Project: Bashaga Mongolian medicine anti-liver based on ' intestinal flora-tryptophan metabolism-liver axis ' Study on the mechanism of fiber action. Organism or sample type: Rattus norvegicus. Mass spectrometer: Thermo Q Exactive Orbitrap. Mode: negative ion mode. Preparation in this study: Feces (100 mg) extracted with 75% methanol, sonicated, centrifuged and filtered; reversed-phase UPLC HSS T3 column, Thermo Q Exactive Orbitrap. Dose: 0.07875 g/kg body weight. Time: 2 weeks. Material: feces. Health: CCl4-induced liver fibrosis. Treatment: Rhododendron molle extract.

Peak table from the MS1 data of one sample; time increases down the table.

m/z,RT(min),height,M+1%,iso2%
152.894,0.34,3.7e4,-,-
299.259,0.48,7.0e4,-,-
245.903,0.48,4.7e4,-,-
224.871,0.52,3.0e5,-,-
301.166,0.52,3.5e4,-,-
349.774,0.56,5.2e4,-,-
393.795,0.56,4.2e4,-,-
244.897,0.67,7.0e4,-,-
116.932,0.67,4.4e4,-,-
122.893,0.70,4.9e5,-,-
301.727,0.74,2.6e4,-,-
218.876,0.77,7.4e4,-,-
135.901,0.77,3.6e4,-,-
222.874,0.81,3.2e5,-,-
247.892,0.81,1.7e5,-,-
102.947,0.81,1.3e5,-,-
152.894,0.88,4.7e4,-,-
233.843,0.88,2.9e4,-,-
307.856,0.92,2.3e5,-,-
245.904,0.92,3.7e4,-,-
336.859,0.95,3.4e4,-,-
366.776,0.99,6.1e4,-,-
246.895,0.99,4.8e4,-,-
116.924,0.99,2.9e4,-,-
225.827,0.99,2.8e4,-,-
163.928,1.03,1.2e5,-,-
310.857,1.03,4.2e4,-,-
146.938,1.06,5.4e5,-,-
197.851,1.06,5.3e5,-,-
226.869,1.06,1.5e5,-,-
320.886,1.06,1.5e5,-,-
324.846,1.06,1.0e5,-,-
201.847,1.06,9.5e4,-,-
182.919,1.06,5.4e4,-,-
138.906,1.06,3.7e4,-,-
195.854,1.10,5.2e5,-,-
241.899,1.10,3.4e5,-,-
214.879,1.10,2.8e5,-,-
170.832,1.10,2.5e5,-,-
168.835,1.10,1.6e5,-,-
168.886,1.10,1.4e5,-,-
172.829,1.10,1.2e5,-,-
230.908,1.13,3.5e5,26,-
164.934,1.13,3.0e5,-,-
276.914,1.13,2.8e5,-,-
292.896,1.13,2.4e5,-,-
272.942,1.13,1.4e5,-,-
224.908,1.13,1.4e5,-,-
197.889,1.13,1.3e5,-,-
436.897,1.13,8.4e4,-,-
216.876,1.13,7.4e4,-,-
180.918,1.13,6.1e4,-,-
166.932,1.13,4.1e4,-,-
436.865,1.13,3.5e4,-,-
266.885,1.13,3.0e4,-,-
132.922,1.17,5.7e5,-,-
428.916,1.17,5.6e5,32,-
359.945,1.17,5.4e5,-,-
148.949,1.17,5.0e5,-,-
360.941,1.17,5.0e5,-,-
418.890,1.17,4.9e5,27,55
298.884,1.17,4.7e5,30,30
389.886,1.17,4.5e5,-,-
293.944,1.17,3.4e5,-,-
278.915,1.17,3.3e5,-,-
476.921,1.17,3.2e5,-,-
420.920,1.17,3.2e5,-,-
234.935,1.17,3.2e5,26,76
316.894,1.17,3.0e5,-,-
266.925,1.17,2.9e5,-,-
322.917,1.17,2.9e5,-,-
412.864,1.17,2.9e5,-,-
131.983,1.17,2.8e5,-,-
344.889,1.17,2.7e5,19,-
321.898,1.17,2.6e5,-,-
458.869,1.17,2.6e5,46,-
150.946,1.17,2.2e5,-,-
165.939,1.17,1.9e5,-,-
147.973,1.17,1.8e5,-,-
131.978,1.17,1.8e5,-,-
294.880,1.17,1.8e5,-,-
428.842,1.17,1.6e5,-,-
422.886,1.17,1.6e5,-,-
426.932,1.17,1.6e5,41,-
332.938,1.17,1.5e5,-,-
314.861,1.17,1.5e5,-,-
434.866,1.17,1.4e5,-,-
310.934,1.17,1.4e5,-,-
251.925,1.17,1.4e5,-,-
391.884,1.17,1.4e5,-,-
322.941,1.17,1.3e5,-,-
405.863,1.17,1.3e5,-,-
292.929,1.17,1.2e5,-,-
406.876,1.17,1.2e5,-,-
280.905,1.17,1.2e5,-,-
338.889,1.17,1.2e5,-,-
231.916,1.17,1.2e5,-,-
323.899,1.17,1.1e5,-,-
294.893,1.17,1.1e5,-,-
280.912,1.17,9.9e4,-,-
311.870,1.17,9.6e4,-,-
361.891,1.17,9.5e4,-,-
435.881,1.17,9.3e4,-,-
308.905,1.17,9.1e4,-,-
153.899,1.17,9.0e4,-,-
293.904,1.17,8.6e4,-,-
315.874,1.17,8.1e4,-,-
264.963,1.17,7.8e4,-,-
102.987,1.17,4.8e4,-,-
442.896,1.17,4.7e4,-,-
156.962,1.20,4.5e5,-,-
270.943,1.20,4.0e5,-,-
289.937,1.20,3.8e5,18,-
164.963,1.20,2.9e5,-,-
184.902,1.20,2.8e5,19,-
200.952,1.20,2.4e5,-,-
216.968,1.20,1.6e5,-,-
454.927,1.20,1.5e5,-,-
318.891,1.20,9.2e4,-,-
142.983,1.20,8.0e4,-,-
126.880,1.24,7.8e4,-,-
186.973,1.24,6.6e4,-,-
303.912,1.24,4.6e4,-,-
340.946,1.27,4.3e5,-,-
225.897,1.27,3.8e5,-,-
215.868,1.27,3.2e5,-,-
197.902,1.27,3.0e5,-,-
470.904,1.27,1.8e5,-,-
457.874,1.27,1.7e5,-,-
199.899,1.27,1.1e5,-,-
357.936,1.27,1.0e5,-,-
227.894,1.27,8.1e4,-,-
261.076,1.27,5.2e4,-,-
163.940,1.27,4.1e4,-,-
134.987,1.31,5.5e5,-,-
128.958,1.31,5.0e5,-,-
326.902,1.31,4.4e5,-,-
411.880,1.31,4.1e5,-,-
508.870,1.31,3.9e5,-,-
264.934,1.31,3.8e5,-,-
311.943,1.31,3.5e5,-,-
248.960,1.31,3.4e5,-,-
129.935,1.31,2.4e5,-,-
427.854,1.31,2.3e5,-,-
116.920,1.31,2.3e5,-,-
343.893,1.31,2.1e5,-,-
356.924,1.31,2.1e5,-,-
524.846,1.31,2.0e5,-,-
216.937,1.31,1.6e5,-,-
258.916,1.31,1.4e5,-,-
342.943,1.31,1.2e5,-,-
493.894,1.31,1.2e5,-,-
232.923,1.31,9.2e4,-,-
252.891,1.31,9.1e4,-,-
365.886,1.31,9.1e4,-,-
473.849,1.31,8.8e4,-,-
136.862,1.31,7.9e4,-,-
284.925,1.31,7.6e4,-,-
145.097,1.31,7.4e4,-,-
213.085,1.31,6.4e4,-,-
463.894,1.31,6.4e4,-,-
162.892,1.31,5.7e4,-,-
358.921,1.31,5.3e4,-,-
387.872,1.31,5.1e4,-,-
275.056,1.31,4.1e4,-,-
118.931,1.31,3.6e4,-,-
190.928,1.35,4.4e5,-,-
173.925,1.35,3.4e5,-,-
100.932,1.35,2.6e5,-,-
154.061,1.35,1.7e5,-,-
192.928,1.35,1.0e5,-,-
113.925,1.35,9.6e4,-,-
173.104,1.35,9.4e4,-,-
184.915,1.35,8.8e4,-,-
117.918,1.35,6.1e4,-,-
261.851,1.35,5.5e4,-,-
217.880,1.35,4.4e4,-,-
265.950,1.35,4.4e4,-,-
133.922,1.35,4.0e4,-,-
186.929,1.35,3.8e4,-,-
148.918,1.35,2.9e4,-,-
145.923,1.35,2.8e4,-,-
162.939,1.38,1.8e5,-,-
201.906,1.38,8.0e4,-,-
198.936,1.38,5.8e4,-,-
253.130,1.38,3.2e4,-,-
256.846,1.38,2.7e4,-,-
239.903,1.42,2.1e5,-,-
183.913,1.42,2.0e5,-,-
228.960,1.42,1.3e5,-,-
256.955,1.42,1.3e5,-,-
154.946,1.42,6.1e4,-,-
194.905,1.42,5.7e4,-,-
254.939,1.42,4.3e4,-,-
216.044,1.42,3.3e4,-,-
241.012,1.45,4.3e5,-,-
132.029,1.45,4.1e5,-,-
289.141,1.45,3.3e5,-,-
164.926,1.45,2.7e5,-,-
145.061,1.45,2.5e5,-,-
214.048,1.45,1.7e5,-,-
229.874,1.45,1.6e5,-,-
119.946,1.45,1.6e5,-,-
180.899,1.45,1.4e5,-,-
181.897,1.45,1.3e5,-,-
390.152,1.45,1.1e5,-,-
321.087,1.45,1.0e5,-,-
307.151,1.45,8.5e4,-,-
182.896,1.45,6.2e4,-,-
325.107,1.45,4.7e4,-,-
138.906,1.45,4.5e4,-,-
167.996,1.45,4.3e4,-,-
259.120,1.45,4.1e4,-,-
136.931,1.45,3.6e4,-,-
306.999,1.49,5.0e5,-,-
125.872,1.49,4.8e5,-,-
118.050,1.49,4.1e5,-,-
270.911,1.49,3.7e5,-,-
204.004,1.49,3.6e5,-,-
273.038,1.49,3.5e5,-,-
272.908,1.49,3.0e5,-,-
203.798,1.49,2.9e5,-,-
219.969,1.49,2.7e5,-,-
209.833,1.49,2.3e5,-,-
163.846,1.49,2.1e5,-,-
246.988,1.49,2.0e5,-,-
161.849,1.49,2.0e5,-,-
315.081,1.49,1.8e5,-,-
126.880,1.49,1.8e5,-,-
118.926,1.49,1.7e5,-,-
381.109,1.49,1.7e5,-,-
317.146,1.49,1.6e5,-,-
243.790,1.49,1.6e5,-,-
306.887,1.49,1.5e5,-,-
331.046,1.49,1.4e5,-,-
236.034,1.49,1.4e5,-,-
136.909,1.49,1.3e5,-,-
355.118,1.49,1.2e5,-,-
181.917,1.49,1.2e5,-,-
308.884,1.49,1.2e5,-,-
135.894,1.49,1.1e5,-,-
217.931,1.49,1.1e5,-,-
221.966,1.49,1.1e5,-,-
285.963,1.49,1.0e5,-,-
156.894,1.49,9.8e4,-,-
190.944,1.49,8.8e4,-,-
269.941,1.49,8.3e4,-,-
166.923,1.49,8.2e4,-,-
168.033,1.49,7.4e4,-,-
170.870,1.49,7.4e4,-,-
299.996,1.49,7.3e4,-,-
168.948,1.49,7.1e4,-,-
132.899,1.49,6.7e4,-,-
469.051,1.49,6.3e4,-,-
243.936,1.49,6.2e4,-,-
188.014,1.49,6.1e4,-,-
165.843,1.49,5.9e4,-,-
174.886,1.49,5.9e4,-,-
202.083,1.49,5.9e4,-,-
272.975,1.49,5.9e4,-,-
181.838,1.49,5.7e4,-,-
159.878,1.49,5.7e4,-,-
128.877,1.49,5.6e4,-,-
116.923,1.49,5.5e4,-,-
272.045,1.49,5.4e4,-,-
214.033,1.49,5.1e4,-,-
120.898,1.49,2.8e4,-,-
235.942,1.52,5.6e5,-,-
136.891,1.52,3.5e5,-,-
270.959,1.52,2.3e5,-,-
245.971,1.52,2.2e5,-,-
243.018,1.52,2.0e5,-,-
259.999,1.52,1.9e5,-,-
232.047,1.52,1.7e5,-,-
256.050,1.52,1.7e5,-,-
229.998,1.52,1.6e5,-,-
346.010,1.52,1.4e5,-,-
446.178,1.52,1.3e5,-,-
183.970,1.52,1.3e5,-,-
225.061,1.52,1.2e5,-,-
102.055,1.52,1.2e5,-,-
212.013,1.52,1.2e5,-,-
288.953,1.52,1.1e5,-,-
193.035,1.52,1.1e5,-,-
237.938,1.52,1.0e5,-,-
313.950,1.52,9.6e4,-,-
186.855,1.52,9.6e4,-,-
143.034,1.52,8.8e4,-,-
182.012,1.52,8.6e4,-,-
196.028,1.52,7.5e4,-,-
379.020,1.52,7.1e4,-,-
297.969,1.52,6.3e4,-,-
162.076,1.52,6.2e4,-,-
301.927,1.52,6.2e4,-,-
265.995,1.52,6.1e4,-,-
296.924,1.52,6.0e4,-,-
244.963,1.52,5.8e4,-,-
273.146,1.52,5.6e4,-,-
157.486,1.52,5.6e4,-,-
242.051,1.52,5.4e4,-,-
234.044,1.52,5.4e4,-,-
261.978,1.52,5.1e4,-,-
240.018,1.52,5.0e4,-,-
286.060,1.52,3.2e4,-,-
315.014,1.56,3.3e5,-,-
339.897,1.56,3.2e5,-,-
341.895,1.56,2.7e5,-,-
267.944,1.56,2.7e5,-,-
213.007,1.56,2.6e5,-,-
225.007,1.56,2.2e5,-,-
245.043,1.56,2.2e5,-,-
113.023,1.56,2.2e5,-,-
188.002,1.56,1.4e5,-,-
274.013,1.56,1.2e5,-,-
182.996,1.56,1.1e5,-,-
185.012,1.56,9.3e4,-,-
119.906,1.56,9.1e4,-,-
262.961,1.56,8.9e4,-,-
277.973,1.56,8.5e4,-,-
259.066,1.56,6.8e4,-,-
210.007,1.56,6.0e4,-,-
164.038,1.56,6.0e4,-,-
323.978,1.56,5.7e4,-,-
315.980,1.56,5.5e4,-,-
321.963,1.56,5.3e4,-,-
324.094,1.56,4.8e4,-,-
148.909,1.56,4.7e4,-,-
199.072,1.56,4.0e4,-,-
321.036,1.56,3.7e4,-,-
181.071,1.56,3.7e4,-,-
141.867,1.59,4.3e5,-,-
187.860,1.59,3.8e5,-,-
309.887,1.59,3.0e5,-,-
256.059,1.59,2.9e5,-,-
311.884,1.59,2.8e5,-,-
143.864,1.59,2.5e5,-,-
189.857,1.59,2.5e5,-,-
152.995,1.59,2.1e5,-,-
277.904,1.59,2.0e5,-,-
258.056,1.59,1.4e5,-,-
173.092,1.59,1.3e5,-,-
180.033,1.59,1.3e5,-,-
171.946,1.59,1.2e5,-,-
199.027,1.59,1.1e5,-,-
204.087,1.59,1.1e5,-,-
313.881,1.59,9.2e4,-,-
178.071,1.59,8.5e4,-,-
195.007,1.59,8.4e4,-,-
183.878,1.59,8.2e4,-,-
307.915,1.59,7.5e4,-,-
242.075,1.59,7.2e4,-,-
211.001,1.59,7.1e4,-,-
201.920,1.59,6.5e4,-,-
304.046,1.59,6.1e4,-,-
349.010,1.59,5.9e4,-,-
267.030,1.59,5.7e4,-,-
201.980,1.59,5.6e4,-,-
240.054,1.59,5.2e4,-,-
231.967,1.59,5.0e4,-,-
253.014,1.59,5.0e4,-,-
221.024,1.59,4.6e4,-,-
142.875,1.59,4.6e4,-,-
191.854,1.59,4.5e4,-,-
242.034,1.59,4.5e4,-,-
112.998,1.59,4.3e4,-,-
280.104,1.59,4.2e4,-,-
145.861,1.59,3.8e4,-,-
227.023,1.63,5.3e5,-,-
237.933,1.63,3.3e5,-,-
149.045,1.63,3.0e5,-,-
195.050,1.63,1.5e5,-,-
179.001,1.63,1.4e5,-,-
131.034,1.63,1.1e5,-,-
239.930,1.63,1.1e5,-,-
271.915,1.63,1.1e5,-,-
291.952,1.63,6.6e4,-,-
262.999,1.63,6.4e4,-,-
126.904,1.63,6.3e4,-,-
293.968,1.63,6.2e4,-,-
185.875,1.63,5.5e4,-,-
219.062,1.63,5.1e4,-,-
219.008,1.63,5.0e4,-,-
187.072,1.63,4.8e4,-,-
132.066,1.63,3.7e4,-,-
249.019,1.63,3.7e4,-,-
232.858,1.63,3.5e4,-,-
206.996,1.63,3.4e4,-,-
263.877,1.63,3.0e4,-,-
212.023,1.63,2.9e4,-,-
377.086,1.67,4.9e5,11,26
139.006,1.67,4.2e5,-,-
498.115,1.67,3.2e5,-,-
308.099,1.67,2.6e5,-,-
247.962,1.67,2.4e5,-,-
188.997,1.67,1.9e5,-,-
237.019,1.67,1.4e5,-,-
407.096,1.67,6.9e4,-,-
282.029,1.67,6.9e4,-,-
264.953,1.67,6.2e4,-,-
146.081,1.67,5.2e4,-,-
